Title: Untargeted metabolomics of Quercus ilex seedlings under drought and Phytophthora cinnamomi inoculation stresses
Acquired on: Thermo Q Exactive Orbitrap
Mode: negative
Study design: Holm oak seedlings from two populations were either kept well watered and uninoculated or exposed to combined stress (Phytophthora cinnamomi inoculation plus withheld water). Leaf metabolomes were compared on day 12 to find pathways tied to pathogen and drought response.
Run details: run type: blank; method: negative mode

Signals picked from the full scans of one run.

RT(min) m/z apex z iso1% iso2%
11.06 328.9033 7.1e5 - - -
11.06 113.5575 5.7e5 - - -
11.06 355.1580 5.0e5 - - -
11.06 725.1278 2.3e5 - - -
11.06 793.1150 2.3e5 - - -
11.06 527.1820 2.0e5 - - -
11.06 521.1649 1.9e5 - - -
11.06 595.1697 1.7e5 - - -
11.07 144.9236 2.3e6 - - -
11.07 131.9442 1.9e6 - - -
11.07 113.5564 8.6e5 - - -
11.07 255.2328 1.6e5 - - -
11.07 735.5514 1.5e5 - - -
11.07 442.8940 3.9e5 - - -
11.08 112.4182 6.7e5 - - -
11.08 538.8619 1.8e5 - - -
11.08 431.1921 1.5e5 - - -
11.08 144.9233 3.1e6 - - -
11.08 379.2681 3.2e5 - - -
11.09 246.9600 1.5e5 - - -
11.10 91.0036 2.5e6 - - -
11.10 445.2602 2.6e5 - - -
11.10 529.3048 1.9e5 - - -
11.11 131.9442 1.9e6 - - -
11.11 640.6249 3.2e5 - - -
11.11 381.1736 3.0e5 - - -
11.11 658.8893 1.9e5 - - -
11.11 349.2353 1.7e5 - - -
11.11 615.1687 1.6e5 - - -
11.12 459.3268 1.5e6 1 37 -
11.12 128.9496 9.5e5 - - -
11.12 573.3188 4.9e5 - - -
11.12 505.3325 3.7e5 - - -
11.13 205.0335 2.0e5 - - -
11.14 327.1902 3.1e5 - - -
11.14 466.8731 1.6e5 - - -
11.15 462.1625 1.7e5 - - -
11.15 113.5555 6.9e5 - - -
11.16 483.2816 1.9e5 - - -
11.17 248.9467 2.4e5 - - -
11.17 91.0036 3.1e6 - - -
11.17 823.8448 2.0e5 - - -
11.18 112.9819 2.3e6 - - -
11.18 325.9062 2.2e5 - - -
11.18 674.8367 1.5e5 - - -
11.20 701.8436 1.9e5 - - -
11.20 599.8637 1.8e5 - - -
11.20 749.8395 1.5e5 - - -
11.20 91.0036 2.5e6 - - -
11.20 112.4191 7.8e5 - - -
11.20 112.9453 2.9e5 - - -
11.20 690.8781 1.7e5 - - -
11.21 769.8304 1.6e5 - - -
11.21 316.9658 1.5e5 - - -
11.23 144.9233 3.1e6 - - -
11.23 131.9442 1.7e6 - - -
11.23 433.3320 1.5e5 - - -
11.23 944.7475 1.6e5 - - -
11.24 113.5563 8.2e5 - - -
11.24 248.9468 2.0e5 - - -
11.25 701.5567 6.3e5 1 51 -
11.25 432.9258 1.7e5 - - -
11.26 144.9233 3.3e6 - - -
11.26 91.0036 2.3e6 - - -
11.26 445.2080 3.1e5 - - -
11.26 112.9943 2.9e5 - - -
11.26 291.1999 1.8e5 - - -
11.26 769.8313 1.6e5 - - -
11.26 704.8515 1.6e5 - - -
11.26 429.1538 3.4e5 - - -
11.27 361.1664 7.4e5 - - -
11.27 316.9664 1.5e5 - - -
11.29 459.2759 3.1e5 - - -
11.29 474.2109 2.0e5 - - -
11.29 732.8289 1.9e5 - - -
11.30 113.5568 8.5e5 - - -
11.30 1018.7513 1.7e5 - - -
11.30 579.8431 1.6e5 - - -
11.30 91.0036 2.5e6 - - -
11.30 112.9463 2.6e5 - - -
11.30 112.9955 2.2e5 - - -
11.31 363.9422 4.4e5 - - -
11.32 91.0036 2.2e6 - - -
11.32 752.8495 2.2e5 - - -
11.32 474.8673 1.6e5 - - -
11.33 792.8596 7.9e5 - - -
11.33 459.3268 7.6e5 1 38 -
11.33 341.2693 2.3e5 - - -
11.33 573.3195 1.8e5 - - -
11.34 112.9816 2.1e6 - - -
11.34 690.8787 1.6e5 - - -
11.34 837.8182 1.5e5 - - -
11.35 113.5564 9.0e5 - - -
11.36 617.1840 2.6e5 - - -
11.36 555.2132 1.6e5 - - -
11.36 412.1919 1.6e5 - - -
11.36 431.1924 1.6e5 - - -
11.37 383.1893 3.8e5 - - -
11.37 330.8988 3.0e5 - - -
11.37 283.2640 2.1e5 - - -
